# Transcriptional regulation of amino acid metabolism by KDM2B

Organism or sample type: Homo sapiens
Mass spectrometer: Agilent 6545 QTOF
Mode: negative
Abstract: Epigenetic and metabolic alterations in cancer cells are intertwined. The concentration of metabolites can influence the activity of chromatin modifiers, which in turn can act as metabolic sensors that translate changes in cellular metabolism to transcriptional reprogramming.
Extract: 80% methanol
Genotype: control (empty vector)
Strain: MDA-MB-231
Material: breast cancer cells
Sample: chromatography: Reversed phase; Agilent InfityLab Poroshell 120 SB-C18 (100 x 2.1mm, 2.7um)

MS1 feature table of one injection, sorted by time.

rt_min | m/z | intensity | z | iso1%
1.37 | 325.0711 | 5.6e4 | - | -
1.37 | 677.0469 | 4.8e4 | - | -
1.37 | 115.9193 | 4.5e4 | - | -
1.37 | 283.0548 | 4.0e4 | - | -
1.37 | 506.3875 | 3.7e4 | - | -
1.38 | 218.0662 | 3.0e5 | - | -
1.38 | 140.9116 | 2.1e5 | - | -
1.38 | 218.8733 | 1.8e5 | - | -
1.38 | 538.3867 | 6.8e4 | - | -
1.38 | 201.0529 | 6.7e4 | - | -
1.38 | 200.0556 | 6.0e4 | - | -
1.38 | 119.9457 | 5.5e4 | - | -
1.38 | 409.0763 | 4.1e4 | - | -
1.40 | 162.9770 | 1.1e5 | - | -
1.41 | 538.0318 | 3.5e5 | - | -
1.41 | 647.9293 | 3.0e5 | - | -
1.41 | 247.0935 | 1.6e5 | - | -
1.41 | 538.9621 | 1.4e5 | - | -
1.41 | 162.0398 | 1.4e5 | - | -
1.41 | 623.8787 | 1.1e5 | - | -
1.41 | 621.8810 | 1.1e5 | - | -
1.41 | 656.0757 | 1.1e5 | - | -
1.41 | 538.5317 | 9.3e4 | - | -
1.41 | 539.1391 | 6.6e4 | - | -
1.41 | 655.0682 | 5.5e4 | - | -
1.42 | 243.0274 | 3.3e5 | - | -
1.42 | 515.9906 | 3.0e5 | - | -
1.42 | 565.9200 | 2.9e5 | - | -
1.42 | 189.0203 | 2.9e5 | - | -
1.42 | 580.0490 | 2.7e5 | - | -
1.42 | 380.0039 | 2.6e5 | - | -
1.42 | 918.9996 | 2.4e5 | - | -
1.42 | 386.0168 | 2.4e5 | - | -
1.42 | 158.0133 | 1.7e5 | - | -
1.42 | 192.0329 | 1.6e5 | - | -
1.42 | 456.0761 | 1.6e5 | 2 | 56
1.42 | 616.0243 | 1.6e5 | - | -
1.42 | 573.9512 | 1.3e5 | - | -
1.42 | 498.9797 | 1.3e5 | - | -
1.42 | 543.9445 | 1.2e5 | - | -
1.42 | 424.0060 | 1.2e5 | - | -
1.42 | 476.0234 | 1.2e5 | - | -
1.42 | 233.0776 | 1.1e5 | - | -
1.42 | 487.9877 | 1.1e5 | - | -
1.42 | 691.4990 | 9.5e4 | - | -
1.42 | 382.0001 | 9.4e4 | - | -
1.42 | 326.0647 | 9.4e4 | - | -
1.42 | 465.9822 | 9.2e4 | - | -
1.42 | 380.1202 | 8.5e4 | - | -
1.42 | 211.0008 | 8.4e4 | - | -
1.42 | 554.0099 | 7.8e4 | - | -
1.42 | 627.9217 | 7.4e4 | - | -
1.42 | 643.9582 | 7.1e4 | - | -
1.42 | 147.0286 | 6.1e4 | - | -
1.42 | 474.0429 | 4.9e4 | - | -
1.42 | 654.0964 | 4.5e4 | - | -
1.42 | 685.8793 | 4.3e4 | - | -
1.43 | 869.0490 | 3.8e5 | - | -
1.43 | 463.9996 | 3.7e5 | 1 | 15
1.43 | 547.9585 | 3.5e5 | - | -
1.43 | 132.0291 | 3.1e5 | - | -
1.43 | 976.9828 | 2.8e5 | - | -
1.43 | 749.0750 | 2.4e5 | - | -
1.43 | 497.1032 | 2.3e5 | - | -
1.43 | 891.0321 | 2.3e5 | - | -
1.43 | 119.0337 | 2.2e5 | - | -
1.43 | 539.9938 | 1.3e5 | - | -
1.43 | 575.9512 | 1.3e5 | - | -
1.43 | 501.9740 | 1.2e5 | - | -
1.43 | 517.9667 | 1.2e5 | - | -
1.43 | 913.0110 | 1.2e5 | - | -
1.43 | 336.0510 | 1.1e5 | - | -
1.43 | 555.9890 | 6.8e4 | - | -
1.43 | 601.0088 | 6.6e4 | - | -
1.43 | 265.0370 | 5.6e4 | - | -
1.43 | 345.1420 | 5.0e4 | - | -
1.43 | 535.0375 | 3.7e4 | - | -
1.44 | 481.9777 | 3.6e5 | - | -
1.44 | 499.9753 | 3.5e5 | - | -
1.44 | 482.1033 | 2.0e5 | - | -
1.44 | 207.0504 | 1.9e5 | - | -
1.44 | 102.0182 | 1.1e5 | - | -
1.44 | 998.9662 | 1.0e5 | - | -
1.44 | 970.9945 | 8.8e4 | - | -
1.44 | 504.0849 | 7.0e4 | - | -
1.44 | 1056.9497 | 6.0e4 | - | -
1.44 | 752.4762 | 5.7e4 | - | -
1.44 | 92.0055 | 5.4e4 | - | -
1.44 | 519.0837 | 5.1e4 | - | -
1.44 | 346.1252 | 4.6e4 | - | -
1.45 | 230.9909 | 3.6e5 | - | -
1.45 | 445.0207 | 2.8e5 | - | -
1.45 | 561.9772 | 2.0e5 | - | -
1.45 | 352.0322 | 2.0e5 | - | -
1.45 | 750.0579 | 1.7e5 | - | -
1.45 | 772.0412 | 1.7e5 | - | -
1.45 | 216.0191 | 1.6e5 | - | -
1.45 | 705.9555 | 1.5e5 | - | -
1.45 | 348.9731 | 1.4e5 | - | -
1.45 | 762.0779 | 1.3e5 | - | -
